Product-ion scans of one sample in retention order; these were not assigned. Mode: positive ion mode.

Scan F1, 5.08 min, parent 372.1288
mz = np.array([93.070, 127.117, 129.055, 144.995, 147.066, 171.142, 220.977, 222.970, 232.967, 235.203, 240.981, 259.193, 268.267, 288.065, 297.042, 331.095, 347.091, 349.114, 350.114, 367.136, 370.120, 372.126])
intensity = np.array([5, 5, 8, 5, 9, 8, 6, 12, 5, 6, 11, 6, 5, 7, 5, 11, 5, 100, 11, 6, 7, 7])

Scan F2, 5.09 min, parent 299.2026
mz = np.array([95.084, 96.089, 111.076, 111.117, 121.096, 123.118, 125.095, 135.112, 141.016, 153.082, 171.131, 191.172, 206.195, 207.179, 218.178, 239.239, 250.258, 257.242, 280.241, 283.190, 297.254, 299.201])
intensity = np.array([9, 7, 7, 4, 4, 7, 9, 9, 9, 8, 8, 10, 7, 4, 3, 6, 7, 7, 7, 6, 9, 100])

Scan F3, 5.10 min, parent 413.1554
mz = np.array([97.102, 141.023, 171.134, 177.035, 181.026, 207.081, 207.140, 213.039, 267.144, 268.267, 310.263, 347.116, 349.113, 367.124, 369.122, 372.123, 373.138, 383.126, 385.132, 390.141, 408.148, 409.146])
intensity = np.array([9, 8, 57, 15, 8, 23, 10, 9, 17, 10, 11, 9, 65, 100, 17, 22, 8, 11, 53, 76, 17, 9])

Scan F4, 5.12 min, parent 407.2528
mz = np.array([97.104, 121.039, 123.081, 129.078, 139.073, 163.107, 165.134, 169.080, 171.138, 174.106, 182.085, 238.120, 244.200, 251.206, 257.050, 280.217, 293.210, 310.941, 389.206, 389.246, 390.259, 407.255])
intensity = np.array([4, 22, 8, 5, 4, 4, 3, 3, 9, 3, 4, 4, 4, 4, 5, 4, 4, 4, 6, 31, 8, 100])

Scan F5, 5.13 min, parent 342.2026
mz = np.array([107.069, 109.097, 117.051, 136.116, 163.074, 167.110, 183.170, 187.030, 191.178, 223.170, 227.200, 238.157, 240.232, 241.234, 259.135, 259.213, 261.247, 277.218, 278.220, 295.223, 299.165, 340.281])
intensity = np.array([30, 5, 5, 5, 7, 5, 6, 12, 14, 8, 18, 6, 100, 13, 5, 5, 6, 14, 6, 5, 5, 7])

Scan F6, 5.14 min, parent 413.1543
mz = np.array([115.982, 149.095, 157.043, 207.084, 265.124, 319.266, 331.104, 347.106, 349.114, 351.116, 366.124, 367.122, 368.120, 369.128, 372.129, 385.134, 386.137, 387.133, 390.139, 391.140, 392.132, 408.151])
intensity = np.array([7, 7, 5, 15, 8, 5, 8, 8, 41, 7, 6, 100, 13, 9, 23, 66, 20, 7, 61, 12, 11, 20])

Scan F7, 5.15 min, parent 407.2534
mz = np.array([97.097, 113.066, 121.037, 172.144, 173.133, 181.163, 185.135, 212.240, 229.135, 231.177, 241.188, 283.139, 288.172, 291.168, 303.166, 327.250, 328.254, 344.178, 371.225, 389.252, 391.211, 407.249])
intensity = np.array([31, 31, 40, 18, 25, 21, 30, 23, 17, 23, 23, 21, 26, 17, 26, 100, 33, 20, 18, 25, 19, 77])

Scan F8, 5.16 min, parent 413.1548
mz = np.array([171.083, 179.048, 207.082, 215.036, 259.135, 265.118, 267.142, 285.147, 291.210, 323.249, 331.091, 349.112, 365.122, 367.122, 368.120, 369.118, 372.120, 385.135, 386.135, 387.119, 390.144, 408.147])
intensity = np.array([10, 20, 10, 10, 9, 8, 10, 20, 15, 9, 9, 69, 10, 100, 29, 10, 12, 82, 20, 13, 51, 22])

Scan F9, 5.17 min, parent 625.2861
mz = np.array([161.007, 165.086, 195.113, 199.173, 227.125, 247.994, 260.121, 269.925, 331.952, 345.207, 365.257, 379.294, 393.990, 445.315, 446.314, 476.017, 527.317, 528.322, 545.335, 622.028, 623.033, 625.286])
intensity = np.array([9, 7, 7, 7, 9, 9, 7, 9, 16, 9, 8, 7, 8, 61, 20, 12, 74, 22, 19, 90, 31, 100])

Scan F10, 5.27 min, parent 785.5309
mz = np.array([119.087, 165.092, 204.010, 221.152, 255.170, 266.128, 268.264, 269.267, 371.326, 372.337, 417.181, 436.141, 445.159, 586.339, 713.356, 723.400, 724.300, 727.351, 742.407, 783.340, 783.449, 783.552])
intensity = np.array([7, 7, 8, 8, 4, 5, 100, 24, 69, 27, 5, 6, 5, 5, 5, 5, 5, 5, 5, 7, 5, 6])

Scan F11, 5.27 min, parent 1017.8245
mz = np.array([161.115, 171.100, 188.121, 226.972, 245.113, 255.099, 256.091, 268.263, 269.264, 303.154, 371.326, 372.332, 373.334, 419.114, 575.438, 581.397, 741.320, 741.647, 742.649, 743.655, 903.531, 931.698])
intensity = np.array([2, 2, 3, 3, 2, 3, 2, 100, 13, 2, 60, 17, 3, 2, 2, 4, 3, 36, 16, 6, 2, 2])

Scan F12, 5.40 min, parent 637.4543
mz = np.array([81.035, 165.092, 207.140, 250.069, 273.224, 294.225, 301.222, 302.229, 313.139, 315.145, 318.306, 319.230, 320.237, 337.107, 345.214, 399.232, 457.311, 476.006, 569.340, 623.384, 634.346, 635.344])
intensity = np.array([16, 13, 15, 10, 10, 13, 40, 10, 9, 11, 11, 100, 14, 10, 10, 12, 11, 11, 10, 11, 12, 9])

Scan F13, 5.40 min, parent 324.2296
mz = np.array([85.102, 86.103, 97.104, 99.120, 111.118, 113.082, 121.104, 125.123, 126.100, 141.166, 191.111, 193.086, 209.105, 215.183, 247.242, 249.137, 263.128, 282.990, 307.183, 307.269, 310.126, 322.282])
intensity = np.array([20, 21, 30, 21, 100, 17, 28, 19, 27, 32, 25, 19, 28, 28, 20, 21, 30, 21, 25, 24, 17, 19])

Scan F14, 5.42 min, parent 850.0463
mz = np.array([245.932, 248.917, 299.923, 320.913, 327.246, 340.934, 349.977, 407.199, 411.939, 430.954, 431.947, 523.971, 543.953, 563.959, 655.975, 675.976, 676.994, 695.971, 807.999, 809.005, 809.996, 850.047])
intensity = np.array([3, 3, 5, 3, 2, 3, 2, 2, 3, 2, 3, 4, 3, 4, 7, 9, 3, 3, 100, 14, 5, 35])

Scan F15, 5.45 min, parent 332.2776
mz = np.array([104.069, 106.041, 122.080, 149.058, 150.068, 170.099, 186.118, 191.105, 193.190, 215.030, 237.217, 239.197, 253.213, 272.232, 295.112, 311.176, 313.117, 314.265, 315.236, 315.309, 330.320, 332.275])
intensity = np.array([21, 5, 15, 100, 8, 4, 6, 4, 4, 4, 5, 4, 5, 5, 5, 4, 6, 5, 4, 6, 4, 70])

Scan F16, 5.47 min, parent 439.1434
mz = np.array([99.006, 163.154, 174.132, 179.000, 205.029, 206.017, 289.144, 307.245, 315.162, 333.176, 334.175, 351.152, 357.193, 359.188, 360.187, 361.188, 369.152, 376.157, 397.110, 420.261, 437.153, 439.145])
intensity = np.array([3, 4, 3, 8, 3, 6, 7, 3, 5, 16, 3, 16, 6, 100, 15, 4, 4, 3, 3, 3, 5, 44])

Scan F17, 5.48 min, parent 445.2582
mz = np.array([89.062, 155.084, 163.076, 195.128, 227.138, 237.157, 249.041, 257.009, 272.034, 287.057, 305.269, 306.274, 307.270, 351.150, 360.197, 367.176, 368.187, 369.190, 374.162, 379.177, 385.229, 403.117])
intensity = np.array([7, 5, 6, 11, 5, 5, 4, 4, 5, 5, 100, 20, 7, 4, 4, 14, 7, 6, 8, 5, 9, 5])

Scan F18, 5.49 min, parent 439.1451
mz = np.array([125.096, 158.976, 161.130, 165.039, 194.066, 202.999, 205.014, 223.073, 229.128, 289.149, 315.126, 315.159, 333.141, 333.177, 334.159, 351.157, 357.192, 359.126, 359.186, 360.192, 392.180, 439.142])
intensity = np.array([3, 3, 4, 3, 3, 5, 5, 3, 3, 5, 3, 3, 5, 16, 3, 8, 8, 3, 100, 21, 3, 43])

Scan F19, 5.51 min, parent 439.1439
mz = np.array([171.138, 179.001, 182.061, 185.091, 205.012, 222.073, 261.098, 289.145, 290.141, 315.158, 330.167, 333.174, 334.174, 351.150, 353.159, 357.191, 359.187, 360.190, 361.189, 376.171, 437.158, 439.144])
intensity = np.array([7, 6, 2, 2, 5, 2, 3, 4, 2, 2, 3, 10, 3, 8, 2, 6, 100, 11, 2, 2, 3, 30])

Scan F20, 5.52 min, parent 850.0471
mz = np.array([187.114, 299.923, 327.252, 328.001, 359.186, 360.193, 361.187, 371.279, 429.200, 441.143, 477.257, 543.962, 655.958, 675.998, 766.384, 797.495, 807.998, 808.998, 846.339, 847.342, 848.372, 850.047])
intensity = np.array([8, 5, 7, 6, 32, 8, 8, 6, 11, 6, 6, 6, 8, 8, 7, 5, 100, 25, 9, 15, 7, 58])

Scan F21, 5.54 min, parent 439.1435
mz = np.array([115.037, 176.981, 193.065, 205.013, 223.029, 276.163, 287.125, 289.145, 293.985, 315.160, 333.168, 351.159, 357.196, 358.197, 359.187, 360.190, 361.196, 361.230, 400.154, 437.148, 437.206, 439.142])
intensity = np.array([2, 2, 4, 12, 3, 2, 5, 8, 2, 4, 13, 2, 4, 4, 100, 21, 6, 4, 3, 2, 2, 32])

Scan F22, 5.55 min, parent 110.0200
mz = np.array([81.937, 83.439, 89.506, 96.006, 98.511])
intensity = np.array([32, 10, 11, 14, 100])

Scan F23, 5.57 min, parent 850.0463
mz = np.array([161.099, 236.963, 319.953, 354.941, 359.947, 371.276, 403.215, 431.948, 446.280, 451.239, 467.202, 483.009, 483.171, 544.981, 563.969, 655.969, 675.995, 676.979, 808.004, 809.005, 810.018, 850.052])
intensity = np.array([4, 3, 3, 3, 6, 22, 3, 3, 3, 5, 3, 3, 6, 3, 4, 5, 7, 4, 100, 17, 4, 41])

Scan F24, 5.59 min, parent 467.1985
mz = np.array([89.059, 100.082, 125.098, 168.020, 225.116, 229.150, 245.141, 247.152, 248.159, 273.173, 291.170, 317.195, 321.239, 361.222, 362.219, 385.290, 387.247, 388.248, 389.236, 389.284, 405.236, 467.200])
intensity = np.array([5, 4, 5, 6, 6, 16, 5, 6, 4, 7, 6, 8, 5, 12, 7, 7, 47, 10, 5, 5, 7, 100])

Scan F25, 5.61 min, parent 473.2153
mz = np.array([89.060, 113.962, 131.976, 133.084, 177.111, 199.202, 211.930, 221.126, 229.943, 239.147, 240.158, 249.149, 251.154, 269.168, 349.291, 367.126, 393.318, 394.323, 408.151, 426.167, 431.170, 473.212])
intensity = np.array([4, 4, 3, 7, 6, 4, 5, 2, 6, 23, 5, 2, 3, 2, 2, 2, 100, 23, 4, 3, 4, 41])

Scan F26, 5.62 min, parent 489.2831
mz = np.array([133.084, 162.971, 187.144, 195.122, 205.130, 239.146, 244.234, 245.950, 254.250, 256.961, 333.927, 349.294, 350.291, 393.320, 394.322, 407.209, 410.347, 411.201, 411.349, 412.218, 467.207, 489.285])
intensity = np.array([5, 5, 4, 5, 4, 11, 4, 4, 4, 5, 5, 44, 10, 100, 14, 5, 89, 17, 17, 6, 4, 4])

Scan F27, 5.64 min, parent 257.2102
mz = np.array([103.051, 164.153, 199.166, 201.191, 203.185, 221.194, 239.193, 241.208, 257.208])
intensity = np.array([8, 6, 7, 8, 2, 6, 7, 7, 100])

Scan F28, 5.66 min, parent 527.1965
mz = np.array([89.057, 133.086, 177.111, 178.998, 199.169, 200.172, 201.173, 205.015, 249.042, 331.247, 333.174, 359.189, 403.213, 404.217, 445.246, 446.252, 447.240, 448.244, 449.247, 525.204, 525.365, 527.198])
intensity = np.array([1, 4, 3, 2, 100, 15, 1, 2, 4, 2, 2, 3, 7, 1, 3, 2, 39, 9, 2, 1, 8, 21])

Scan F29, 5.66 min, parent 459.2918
mz = np.array([101.058, 113.057, 133.088, 199.094, 199.167, 200.175, 200.943, 201.182, 203.013, 215.000, 260.206, 283.052, 287.143, 327.197, 340.282, 387.176, 393.104, 395.314, 418.162, 434.137, 454.131, 459.292])
intensity = np.array([1, 1, 1, 1, 9, 1, 1, 1, 1, 1, 1, 1, 2, 1, 1, 1, 1, 1, 1, 1, 1, 100])

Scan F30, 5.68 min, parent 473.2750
mz = np.array([113.963, 131.976, 177.115, 199.167, 200.172, 211.932, 229.942, 231.034, 239.149, 254.959, 287.165, 319.136, 367.119, 393.322, 394.320, 408.150, 415.269, 416.271, 426.170, 427.160, 431.170, 473.272])
intensity = np.array([4, 2, 1, 2, 2, 5, 5, 1, 2, 1, 2, 9, 1, 33, 6, 2, 5, 1, 2, 1, 2, 100])

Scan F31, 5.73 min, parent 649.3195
mz = np.array([89.059, 133.086, 155.180, 177.111, 199.203, 221.143, 227.205, 243.232, 283.169, 287.256, 297.239, 298.244, 309.192, 353.216, 377.197, 415.253, 529.370, 530.378, 569.426, 570.428, 571.429, 649.318])
intensity = np.array([5, 12, 3, 14, 3, 4, 2, 6, 3, 7, 11, 2, 3, 3, 3, 7, 13, 2, 100, 30, 3, 91])

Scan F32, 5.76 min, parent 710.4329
mz = np.array([93.068, 99.114, 133.082, 153.092, 155.104, 177.113, 212.136, 221.138, 244.142, 265.169, 279.156, 422.186, 533.381, 569.423, 570.425, 613.452, 613.495, 614.470, 630.478, 631.471, 632.473, 635.434])
intensity = np.array([9, 10, 27, 10, 10, 24, 15, 14, 13, 13, 10, 9, 10, 10, 10, 46, 10, 12, 100, 61, 12, 36])

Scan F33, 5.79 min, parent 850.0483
mz = np.array([248.917, 256.967, 299.930, 319.931, 320.919, 359.945, 431.955, 451.944, 544.966, 557.291, 563.961, 583.975, 655.980, 675.982, 676.985, 695.978, 767.528, 768.510, 808.000, 809.008, 810.023, 850.048])
intensity = np.array([3, 3, 2, 4, 3, 3, 2, 3, 2, 2, 4, 4, 2, 10, 4, 3, 5, 3, 100, 15, 5, 27])

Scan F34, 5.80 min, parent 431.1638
mz = np.array([113.963, 155.091, 165.036, 211.937, 224.823, 229.945, 235.110, 273.138, 285.147, 286.158, 287.166, 288.175, 305.175, 306.172, 328.190, 385.131, 386.137, 401.160, 403.144, 408.145, 426.160, 429.244])
intensity = np.array([35, 13, 16, 43, 16, 46, 13, 15, 28, 19, 81, 17, 38, 16, 26, 42, 16, 14, 100, 86, 53, 33])

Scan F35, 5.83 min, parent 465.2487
mz = np.array([95.084, 117.067, 193.089, 223.142, 224.209, 235.171, 244.992, 245.152, 253.131, 269.120, 280.155, 296.288, 343.166, 347.140, 363.304, 385.291, 386.294, 387.305, 388.300, 409.305, 463.221, 463.294])
intensity = np.array([5, 4, 5, 4, 5, 7, 4, 5, 4, 4, 4, 4, 4, 4, 5, 100, 24, 12, 4, 5, 4, 4])

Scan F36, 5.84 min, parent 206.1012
mz = np.array([85.101, 113.965, 123.115, 131.976, 162.988, 164.987, 165.985, 186.005, 188.001, 189.003, 189.040])
intensity = np.array([16, 18, 18, 14, 12, 29, 22, 16, 100, 28, 17])

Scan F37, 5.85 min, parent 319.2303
mz = np.array([83.085, 109.100, 151.032, 171.135, 172.991, 213.863, 218.189, 239.197, 255.211, 259.220, 273.184, 281.236, 287.201, 288.202, 288.823, 307.191, 317.153])
intensity = np.array([3, 15, 15, 16, 15, 18, 16, 17, 16, 12, 12, 13, 100, 49, 5, 12, 10])

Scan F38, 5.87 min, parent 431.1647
mz = np.array([113.962, 115.063, 118.085, 168.063, 185.899, 211.936, 213.945, 229.943, 276.226, 285.169, 287.167, 288.173, 305.174, 367.118, 385.134, 403.143, 405.142, 408.149, 409.154, 410.150, 426.158, 427.153])
intensity = np.array([33, 23, 18, 19, 25, 62, 25, 83, 19, 39, 94, 19, 50, 21, 65, 100, 35, 99, 19, 19, 37, 21])

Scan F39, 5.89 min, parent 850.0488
mz = np.array([245.940, 248.917, 320.910, 340.914, 359.949, 388.978, 431.941, 451.964, 523.956, 543.964, 544.955, 554.009, 563.965, 583.968, 655.977, 675.980, 694.005, 695.984, 807.998, 809.004, 809.997, 850.047])
intensity = np.array([3, 3, 3, 2, 2, 2, 2, 3, 3, 3, 2, 2, 6, 4, 6, 13, 2, 2, 100, 15, 3, 30])

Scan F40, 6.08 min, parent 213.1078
mz = np.array([95.087, 97.104, 98.106, 111.081, 113.137, 113.966, 116.966, 123.121, 128.949, 134.981, 137.134, 146.973, 155.994, 164.985, 177.165, 186.002, 186.997, 188.000, 188.996, 195.174, 197.190, 207.045])
intensity = np.array([9, 4, 3, 4, 4, 5, 7, 3, 4, 3, 6, 4, 3, 27, 6, 4, 5, 100, 9, 8, 11, 4])

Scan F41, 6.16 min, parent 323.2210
mz = np.array([81.070, 93.074, 97.101, 99.082, 109.101, 161.135, 185.129, 195.137, 215.180, 223.161, 231.168, 253.134, 274.120, 277.211, 280.103, 281.135, 282.239, 287.195, 291.193, 301.139, 321.236, 323.218])
intensity = np.array([9, 12, 14, 9, 8, 10, 6, 8, 6, 9, 6, 6, 6, 7, 7, 8, 6, 7, 8, 7, 9, 100])

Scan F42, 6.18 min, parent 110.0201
mz = np.array([99.026, 99.886])
intensity = np.array([50, 100])

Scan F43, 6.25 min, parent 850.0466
mz = np.array([175.990, 227.198, 228.915, 245.943, 247.913, 248.914, 299.929, 319.935, 320.919, 339.939, 431.947, 451.951, 543.961, 563.961, 583.980, 635.975, 655.964, 675.984, 696.003, 808.002, 809.005, 850.048])
intensity = np.array([2, 3, 2, 2, 2, 2, 3, 5, 2, 2, 4, 2, 4, 4, 2, 3, 3, 10, 2, 100, 18, 29])

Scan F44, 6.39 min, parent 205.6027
mz = np.array([93.069, 97.096, 107.092, 109.099, 115.968, 121.013, 121.100, 122.105, 123.077, 123.116, 131.995, 146.975, 147.972, 150.968, 157.988, 164.983, 188.001, 188.072, 189.830])
intensity = np.array([51, 40, 42, 10, 33, 40, 67, 33, 17, 52, 17, 83, 9, 18, 56, 100, 98, 52, 11])

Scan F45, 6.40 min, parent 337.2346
mz = np.array([85.068, 85.106, 95.081, 99.114, 109.105, 111.084, 136.124, 164.987, 211.204, 223.211, 233.114, 257.193, 265.182, 271.093, 289.215, 291.198, 292.130, 299.097, 311.103, 313.112, 313.153, 314.142])
intensity = np.array([71, 59, 69, 55, 86, 54, 64, 93, 85, 100, 56, 69, 56, 60, 59, 91, 81, 53, 57, 60, 76, 83])

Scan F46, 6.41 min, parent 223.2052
mz = np.array([95.085, 97.060, 97.968, 106.989, 149.135, 156.016, 159.963, 181.983, 189.995, 195.985, 200.971, 201.969, 205.192, 209.020])
intensity = np.array([100, 31, 62, 26, 49, 25, 45, 64, 46, 77, 67, 67, 68, 10])

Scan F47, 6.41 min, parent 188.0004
mz = np.array([81.070, 81.108, 91.952, 97.967, 100.968, 116.964, 128.953, 132.977, 146.978, 157.990, 162.987, 163.939, 164.984, 169.029, 169.994, 170.071, 175.996, 187.999])
intensity = np.array([13, 2, 7, 9, 13, 31, 9, 9, 13, 9, 3, 11, 100, 15, 10, 10, 11, 81])

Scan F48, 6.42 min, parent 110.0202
mz = np.array([90.952, 96.074, 99.011, 110.016])
intensity = np.array([95, 23, 33, 100])

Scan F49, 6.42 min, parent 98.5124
mz = np.array([97.969, 98.511, 98.926, 98.986])
intensity = np.array([31, 100, 5, 45])

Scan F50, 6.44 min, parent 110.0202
mz = np.array([97.513, 98.513, 106.724])
intensity = np.array([8, 100, 8])

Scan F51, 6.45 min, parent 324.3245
mz = np.array([95.085, 324.325])
intensity = np.array([1, 100])

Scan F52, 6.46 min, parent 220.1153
mz = np.array([95.081, 96.085, 109.100, 111.110, 116.964, 123.111, 131.978, 139.983, 146.975, 157.995, 162.989, 164.983, 166.987, 169.990, 173.121, 174.975, 186.006, 187.999, 188.047, 188.999, 190.003, 211.205])
intensity = np.array([6, 3, 3, 3, 2, 5, 5, 2, 5, 2, 3, 26, 3, 2, 2, 2, 12, 100, 2, 9, 4, 23])

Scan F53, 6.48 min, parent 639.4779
mz = np.array([109.102, 211.204, 223.205, 285.239, 286.244, 303.251, 313.143, 315.250, 319.158, 325.234, 326.237, 327.241, 336.213, 337.095, 337.234, 338.236, 339.239, 351.160, 357.172, 369.169, 375.178, 431.209])
intensity = np.array([1, 3, 2, 15, 4, 13, 2, 3, 2, 57, 9, 2, 2, 2, 100, 20, 3, 2, 2, 4, 3, 2])

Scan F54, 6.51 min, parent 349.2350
mz = np.array([127.146, 136.117, 169.027, 205.195, 215.034, 267.168, 285.118, 301.216, 302.218, 305.141, 305.292, 307.109, 307.234, 310.142, 315.235, 317.253, 323.151, 328.156, 347.219, 347.260, 347.323, 349.236])
intensity = np.array([5, 4, 5, 3, 4, 4, 9, 6, 5, 7, 4, 5, 3, 4, 4, 4, 10, 20, 18, 9, 4, 100])

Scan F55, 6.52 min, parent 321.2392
mz = np.array([85.101, 95.087, 119.091, 195.099, 222.155, 235.127, 245.190, 263.241, 277.215, 279.099, 281.121, 284.059, 285.243, 295.098, 297.116, 297.131, 299.129, 300.138, 303.253, 304.247, 319.226, 321.238])
intensity = np.array([2, 3, 1, 1, 1, 1, 1, 1, 2, 3, 3, 1, 3, 2, 3, 2, 33, 3, 4, 2, 7, 100])

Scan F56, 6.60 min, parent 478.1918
mz = np.array([179.000, 241.214, 329.181, 331.192, 355.188, 357.209, 358.210, 373.220, 375.217, 376.220, 377.220, 401.238, 435.177, 436.160, 437.163, 438.170, 439.166, 453.179, 455.175, 456.180, 457.179, 458.173])
intensity = np.array([4, 5, 7, 26, 5, 22, 4, 12, 100, 18, 5, 6, 5, 4, 46, 13, 6, 9, 86, 20, 7, 4])

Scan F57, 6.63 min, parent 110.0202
mz = np.array([81.935, 90.006, 99.013])
intensity = np.array([20, 30, 100])

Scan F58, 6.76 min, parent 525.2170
mz = np.array([160.984, 178.997, 203.000, 205.016, 233.096, 249.040, 265.123, 285.148, 311.160, 313.177, 331.194, 357.213, 375.218, 401.233, 402.238, 443.263, 444.263, 445.259, 446.262, 447.259, 523.222, 525.215])
intensity = np.array([3, 2, 3, 7, 1, 10, 2, 2, 2, 1, 4, 2, 4, 12, 3, 6, 1, 100, 27, 7, 3, 50])

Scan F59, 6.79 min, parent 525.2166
mz = np.array([204.012, 205.012, 237.217, 249.042, 285.154, 311.163, 311.254, 331.189, 357.209, 375.215, 383.183, 391.186, 393.169, 401.233, 402.238, 413.317, 443.262, 445.259, 446.262, 447.261, 523.217, 525.217])
intensity = np.array([2, 5, 1, 8, 2, 2, 3, 3, 2, 5, 2, 2, 2, 16, 3, 2, 8, 100, 29, 6, 2, 51])

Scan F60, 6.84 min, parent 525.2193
mz = np.array([160.989, 205.011, 249.042, 265.127, 267.142, 295.138, 311.159, 313.143, 331.190, 357.207, 375.216, 376.219, 401.233, 402.240, 413.323, 443.266, 445.260, 446.264, 447.257, 523.218, 523.345, 525.217])
intensity = np.array([5, 5, 6, 2, 4, 4, 2, 11, 6, 2, 6, 2, 19, 4, 2, 5, 100, 23, 4, 2, 3, 44])

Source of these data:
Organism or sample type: Homo sapiens
MS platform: maXis
Preparation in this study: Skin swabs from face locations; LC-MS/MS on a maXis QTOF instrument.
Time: day 14, 88 hours after use
Material: facial skin swab
Treatment: Colgate facial cleanser
Project: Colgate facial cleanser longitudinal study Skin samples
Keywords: Facial cleanser, skin, temporal
Accession: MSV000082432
